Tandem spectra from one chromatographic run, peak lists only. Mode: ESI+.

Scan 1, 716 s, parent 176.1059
```text
82.053:67
93.045:42
94.053:138
95.061:35
96.045:14
108.069:47
109.040:29
130.087:37
134.072:445
135.079:999
136.075:19
153.090:48
161.083:18
176.106:448
```

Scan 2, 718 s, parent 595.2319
```text
83.086:113
85.102:33
114.962:29
128.923:39
130.939:225
146.934:999
160.922:43
162.910:52
224.867:513
242.877:56
258.827:25
258.854:643
265.893:25
342.948:44
```

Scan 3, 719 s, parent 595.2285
```text
83.086:111
85.102:26
114.962:36
128.923:24
130.939:200
146.934:999
160.923:24
162.911:26
224.867:539
242.877:53
258.854:680
330.026:20
342.947:38
546.700:22
```

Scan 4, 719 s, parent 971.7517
```text
81.071:56
91.923:100
226.953:64
301.067:52
313.870:53
321.243:55
337.237:74
561.144:58
618.504:54
622.195:52
657.504:84
673.498:197
679.984:56
971.749:999
```

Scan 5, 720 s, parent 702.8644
```text
90.977:407
158.964:532
226.952:999
270.807:41
294.939:61
362.927:192
366.750:71
430.915:59
```

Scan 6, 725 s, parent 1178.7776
```text
90.977:263
158.964:336
226.952:999
226.974:41
294.940:66
312.304:24
362.925:241
430.915:159
434.764:18
498.902:69
566.887:49
694.413:26
839.445:22
```

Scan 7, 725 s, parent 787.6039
```text
90.977:118
107.968:49
158.964:125
226.952:247
243.943:74
311.931:27
362.931:35
379.916:25
427.407:20
447.904:27
489.352:19
598.580:22
657.507:288
787.607:999
```

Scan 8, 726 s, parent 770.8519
```text
90.977:346
91.923:10
158.964:492
226.952:999
294.940:50
362.927:199
430.914:100
```

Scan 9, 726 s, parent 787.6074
```text
90.977:129
107.968:62
158.964:189
208.953:19
226.952:333
243.941:114
362.926:31
379.917:39
430.915:24
433.326:25
462.157:22
657.509:230
787.605:999
```

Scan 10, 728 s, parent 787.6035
```text
90.977:139
107.968:51
158.964:171
226.952:334
243.942:89
311.929:29
321.242:74
362.928:41
379.917:37
433.329:65
447.906:29
489.356:56
657.507:215
787.605:999
```

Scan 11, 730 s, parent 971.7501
```text
81.071:60
107.974:40
152.146:32
271.059:35
312.260:35
337.236:226
347.315:31
377.272:34
525.639:34
548.540:39
559.389:40
657.504:92
673.498:213
971.754:999
```

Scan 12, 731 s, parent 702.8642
```text
90.977:398
158.964:534
226.952:999
294.939:64
362.927:191
430.914:53
```

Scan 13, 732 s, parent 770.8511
```text
90.977:355
158.964:515
226.952:999
294.939:51
362.927:207
430.914:108
```

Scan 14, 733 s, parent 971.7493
```text
107.967:45
107.974:48
137.102:38
156.120:44
226.952:43
321.239:50
337.237:111
481.345:48
482.395:46
541.847:44
657.508:62
673.501:226
971.754:999
```

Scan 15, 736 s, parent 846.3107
```text
91.058:933
161.136:212
167.056:240
223.064:342
225.043:300
227.022:243
283.031:384
285.010:655
293.141:280
299.061:721
355.070:999
359.028:557
369.140:226
425.149:452
```

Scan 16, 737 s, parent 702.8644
```text
90.977:382
158.964:497
226.952:999
294.939:67
362.927:189
430.914:56
```

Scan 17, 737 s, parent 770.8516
```text
90.977:362
158.964:494
226.952:999
294.939:56
362.927:227
430.914:102
```

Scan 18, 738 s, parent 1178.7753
```text
90.977:281
158.964:439
186.882:21
226.952:999
274.164:21
294.939:29
312.311:24
339.991:24
362.927:228
430.915:206
498.899:65
566.886:38
702.870:23
966.208:20
```

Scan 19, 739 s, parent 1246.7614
```text
90.977:230
97.952:22
158.964:365
160.893:24
171.047:23
187.135:24
226.952:999
312.290:31
362.927:197
423.774:25
430.914:117
498.901:76
566.898:33
717.041:28
```

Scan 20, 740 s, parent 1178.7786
```text
87.893:17
90.977:229
100.889:19
106.954:18
158.964:359
226.952:999
294.940:44
362.926:193
430.914:163
469.149:18
498.903:41
566.887:51
634.881:30
835.756:19
```

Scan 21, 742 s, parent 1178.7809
```text
90.977:232
102.941:17
158.964:396
226.952:999
226.975:31
317.871:19
362.927:155
407.244:20
430.914:152
498.902:62
543.684:19
566.889:40
669.235:21
767.131:21
```

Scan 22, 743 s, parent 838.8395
```text
90.977:274
158.964:452
226.952:999
294.939:59
362.927:220
430.914:174
498.900:15
```

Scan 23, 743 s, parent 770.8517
```text
90.977:389
158.964:522
226.952:999
294.939:49
362.927:220
430.914:99
```

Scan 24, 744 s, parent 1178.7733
```text
90.977:224
158.964:378
174.793:17
226.952:999
258.925:18
294.939:27
309.170:17
362.927:236
430.913:160
474.652:19
498.899:75
566.889:52
597.904:21
739.791:20
```

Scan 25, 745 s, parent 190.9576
```text
108.905:999
109.077:15
148.087:14
149.082:23
149.931:655
150.065:10
150.103:27
151.111:10
167.942:135
174.103:11
190.958:45
```

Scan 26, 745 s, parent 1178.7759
```text
90.977:207
91.922:29
158.964:420
194.132:21
226.952:999
226.975:36
257.158:18
294.939:46
362.927:186
398.397:18
430.914:163
475.554:19
498.902:50
566.886:33
```

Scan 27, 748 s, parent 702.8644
```text
90.977:384
158.964:521
226.952:999
294.939:64
362.927:184
430.915:53
```

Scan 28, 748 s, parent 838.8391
```text
90.977:310
158.964:480
226.952:999
294.939:51
362.927:241
430.914:174
498.902:23
```

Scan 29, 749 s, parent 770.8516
```text
90.977:355
158.964:498
226.952:999
294.939:58
362.927:226
430.915:109
```

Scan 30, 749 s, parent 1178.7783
```text
90.977:224
158.964:365
226.952:999
235.043:17
294.942:33
360.662:17
362.927:201
406.282:18
430.913:139
498.901:60
542.655:22
566.805:24
566.889:44
634.871:24
```

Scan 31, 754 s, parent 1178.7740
```text
82.036:16
90.977:246
143.005:18
158.964:417
226.952:999
294.940:74
362.926:175
430.914:155
498.901:59
566.885:37
775.594:21
```

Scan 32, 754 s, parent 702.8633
```text
90.977:389
158.964:516
226.952:999
294.939:67
362.927:197
430.914:53
```

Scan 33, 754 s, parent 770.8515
```text
90.977:345
158.964:508
226.952:999
294.939:53
362.927:207
430.914:105
```

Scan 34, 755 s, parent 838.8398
```text
90.977:291
158.964:450
226.952:999
294.939:50
362.926:251
430.914:169
498.901:26
```

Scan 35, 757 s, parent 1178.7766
```text
90.977:259
91.920:24
158.964:435
226.952:999
226.975:30
294.940:48
362.926:197
430.916:176
498.903:58
566.891:35
634.881:27
702.862:21
774.872:24
922.422:20
```

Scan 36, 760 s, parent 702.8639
```text
90.977:400
158.964:541
226.952:999
294.939:59
362.927:191
430.914:53
```

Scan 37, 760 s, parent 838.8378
```text
90.977:280
158.964:444
226.952:999
294.939:54
362.927:238
430.914:180
498.901:19
```

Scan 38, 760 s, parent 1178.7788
```text
90.977:251
117.151:19
158.964:364
226.952:999
280.037:19
294.938:42
362.927:211
370.131:17
430.915:137
466.947:16
498.900:64
566.887:44
634.871:30
743.598:18
```

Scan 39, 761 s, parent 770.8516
```text
90.977:350
158.964:512
226.952:999
294.939:57
362.926:232
430.914:107
```

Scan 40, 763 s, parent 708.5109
```text
200.953:120
327.078:95
383.141:298
439.204:531
441.210:45
495.266:999
496.271:68
497.272:86
551.329:468
553.334:50
607.392:522
609.400:73
663.454:419
665.461:64
```

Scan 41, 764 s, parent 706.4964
```text
91.922:18
327.078:120
383.141:309
385.143:11
439.141:18
439.204:549
495.266:999
497.269:19
551.329:563
553.335:13
607.392:570
608.395:13
609.401:13
663.454:399
```

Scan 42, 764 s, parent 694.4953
```text
82.946:49
90.978:63
158.965:76
218.921:69
226.951:130
327.077:97
383.141:279
383.187:30
439.203:454
495.266:999
551.329:500
607.392:658
663.455:563
673.311:25
```

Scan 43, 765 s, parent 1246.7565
```text
90.977:206
95.029:25
113.074:21
158.964:377
226.952:999
243.129:25
294.940:28
362.927:226
430.913:166
498.904:34
565.139:29
566.891:54
595.454:26
```

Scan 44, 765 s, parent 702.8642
```text
90.977:381
158.964:516
226.952:999
294.939:61
362.927:197
430.914:54
```

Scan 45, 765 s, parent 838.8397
```text
90.977:298
158.964:479
226.952:999
294.940:61
362.927:259
430.914:213
498.904:27
```

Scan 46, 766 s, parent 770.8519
```text
90.977:358
158.964:514
226.952:999
294.939:53
362.927:211
430.914:105
```

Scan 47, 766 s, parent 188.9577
```text
106.905:999
107.061:46
147.931:632
148.087:88
165.942:122
172.087:37
188.958:36
```

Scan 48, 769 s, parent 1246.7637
```text
90.977:262
158.964:473
226.952:999
226.974:49
294.939:46
362.927:202
430.914:168
498.906:32
566.886:46
575.637:30
592.238:37
611.671:27
909.568:30
1117.558:33
```

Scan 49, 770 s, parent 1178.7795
```text
90.977:255
158.964:390
226.952:999
294.940:39
362.927:161
365.976:16
430.914:178
498.901:61
535.337:14
537.741:14
566.887:52
634.876:23
654.169:18
702.858:22
```

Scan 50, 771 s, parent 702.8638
```text
90.977:406
158.964:531
226.952:999
294.939:54
362.927:196
430.914:50
```

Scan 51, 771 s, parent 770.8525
```text
90.977:327
158.964:465
226.952:999
294.939:49
362.927:215
430.915:99
```

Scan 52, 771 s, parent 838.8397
```text
90.977:279
158.964:444
226.952:999
294.940:52
362.927:253
430.914:203
498.902:25
```

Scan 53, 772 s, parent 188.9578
```text
106.905:999
107.061:43
147.931:644
148.087:79
165.942:134
172.087:40
188.958:46
```

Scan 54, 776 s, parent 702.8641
```text
90.977:375
158.964:533
226.952:999
294.939:61
362.927:200
430.914:51
```

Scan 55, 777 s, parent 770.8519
```text
90.977:370
158.964:524
226.952:999
294.939:49
362.927:233
430.915:112
```

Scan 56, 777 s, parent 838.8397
```text
90.977:295
158.964:457
226.952:999
294.939:57
362.927:258
430.914:181
498.903:16
```

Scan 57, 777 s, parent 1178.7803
```text
90.977:268
91.921:19
158.964:390
226.952:999
294.940:38
362.927:211
430.914:169
498.901:51
547.497:17
566.890:62
615.016:21
634.876:24
690.880:18
768.819:18
```

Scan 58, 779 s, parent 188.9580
```text
106.905:999
107.061:41
147.931:616
148.087:78
165.942:130
172.087:35
188.958:42
```

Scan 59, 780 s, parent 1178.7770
```text
90.977:263
91.923:16
116.139:17
135.876:17
158.964:396
174.837:17
226.952:999
294.940:44
362.926:223
430.914:185
498.900:69
566.888:52
570.008:18
634.881:39
```

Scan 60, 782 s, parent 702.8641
```text
90.977:381
158.964:527
226.952:999
294.939:65
362.927:205
430.915:50
```

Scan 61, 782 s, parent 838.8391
```text
90.977:276
158.964:462
226.952:999
294.939:54
362.927:245
430.915:177
498.901:23
```

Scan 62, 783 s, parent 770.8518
```text
90.977:374
158.964:510
226.952:999
294.939:54
362.927:229
430.914:117
```

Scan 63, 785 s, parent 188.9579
```text
106.905:999
107.061:34
147.931:662
148.087:63
165.942:151
172.087:45
188.958:51
```

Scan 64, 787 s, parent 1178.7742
```text
85.962:14
90.977:217
91.044:13
158.964:406
226.952:999
294.938:39
358.019:16
362.927:191
430.913:172
498.901:51
515.867:17
566.885:43
634.873:18
660.914:19
```

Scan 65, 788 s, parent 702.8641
```text
90.977:380
158.964:546
226.952:999
294.939:61
362.927:195
430.914:58
```

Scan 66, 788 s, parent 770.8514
```text
90.977:317
158.964:469
226.952:999
294.939:49
362.927:209
430.914:105
```

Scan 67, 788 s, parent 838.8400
```text
90.977:286
158.964:444
226.952:999
294.939:54
362.927:245
430.914:168
498.902:21
```

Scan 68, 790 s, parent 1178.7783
```text
90.977:249
150.897:17
158.964:429
217.839:20
226.952:999
275.342:16
294.940:59
309.153:17
362.927:224
430.912:173
470.161:18
498.901:53
562.850:19
566.885:32
```

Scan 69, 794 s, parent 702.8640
```text
90.977:402
158.964:536
226.952:999
294.939:59
362.927:204
430.914:50
```

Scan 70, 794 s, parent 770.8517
```text
90.977:351
158.964:487
226.952:999
294.939:52
362.927:226
430.914:108
498.901:10
```

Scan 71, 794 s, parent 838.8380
```text
90.977:301
158.964:465
226.952:999
294.939:60
362.927:238
430.914:200
498.902:24
```

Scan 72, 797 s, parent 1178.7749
```text
90.977:269
130.946:17
155.898:19
158.964:435
218.004:19
226.952:999
243.283:19
294.940:36
362.927:241
430.915:195
498.900:73
566.886:76
851.610:20
894.893:22
```

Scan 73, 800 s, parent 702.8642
```text
90.977:379
158.964:504
226.952:999
294.939:59
362.927:191
430.914:52
```

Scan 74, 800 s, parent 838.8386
```text
90.977:297
158.964:481
226.952:999
294.939:56
362.927:247
430.914:195
498.903:26
```

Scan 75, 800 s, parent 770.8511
```text
90.977:334
158.964:496
226.952:999
294.940:50
362.927:225
430.914:106
```

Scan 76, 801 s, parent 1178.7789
```text
90.977:235
158.964:365
226.928:31
226.952:999
251.715:16
294.939:55
312.302:19
362.927:222
410.482:20
430.914:162
498.899:65
566.888:42
634.871:23
774.616:19
```

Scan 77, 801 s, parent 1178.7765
```text
90.977:213
91.921:26
158.964:349
226.952:999
226.974:38
294.938:28
362.927:233
430.915:190
496.975:16
498.905:47
566.887:49
904.084:19
951.979:17
1056.380:17
```

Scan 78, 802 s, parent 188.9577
```text
106.905:999
107.061:27
143.064:10
147.931:649
148.087:71
165.942:135
172.087:42
188.958:44
```

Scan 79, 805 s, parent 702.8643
```text
90.977:382
158.964:533
226.952:999
294.939:56
362.927:177
430.915:55
```

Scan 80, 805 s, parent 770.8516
```text
90.977:361
158.964:520
226.952:999
294.939:54
362.927:198
430.914:92
```

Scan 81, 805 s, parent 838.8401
```text
90.977:270
158.964:432
226.952:999
294.940:51
362.927:243
430.914:193
498.902:21
```

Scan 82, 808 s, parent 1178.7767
```text
90.977:248
158.964:400
226.952:999
294.940:46
312.291:23
362.926:225
430.914:220
498.902:78
541.547:17
566.890:38
634.874:24
730.862:16
807.311:16
931.554:19
```

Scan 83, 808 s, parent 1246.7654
```text
90.977:228
158.964:380
226.952:999
226.974:48
231.837:24
294.938:44
362.927:188
430.914:152
498.903:54
566.886:49
702.862:29
943.950:25
995.667:25
1198.735:36
```

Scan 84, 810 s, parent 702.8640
```text
90.977:388
158.964:518
226.952:999
294.939:59
362.927:196
430.914:53
```

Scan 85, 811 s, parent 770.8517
```text
90.977:358
158.964:487
226.952:999
294.940:61
362.927:220
430.915:99
```

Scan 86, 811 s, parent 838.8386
```text
90.977:289
158.964:458
226.952:999
294.939:62
362.927:237
430.914:184
498.903:22
```

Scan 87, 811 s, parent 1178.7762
```text
90.977:236
158.964:398
226.952:999
226.974:42
284.119:20
294.939:35
362.927:220
430.912:174
498.900:72
566.887:56
634.872:26
642.314:19
667.596:19
918.273:19
```

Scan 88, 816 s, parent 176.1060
```text
82.053:68
93.045:40
94.053:114
95.061:34
108.069:38
109.040:20
130.087:41
134.072:408
135.079:999
136.075:24
149.082:14
153.090:52
161.083:16
176.106:487
```

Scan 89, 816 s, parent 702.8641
```text
90.977:387
158.964:504
226.952:999
294.939:61
362.927:199
430.914:52
```

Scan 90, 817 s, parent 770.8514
```text
90.977:372
158.964:502
226.952:999
294.939:56
362.927:224
430.914:105
```

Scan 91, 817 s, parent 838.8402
```text
90.977:308
158.964:456
226.952:999
294.939:57
362.927:203
430.914:179
498.901:25
```

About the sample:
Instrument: Q Exactive
Run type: blank
Method: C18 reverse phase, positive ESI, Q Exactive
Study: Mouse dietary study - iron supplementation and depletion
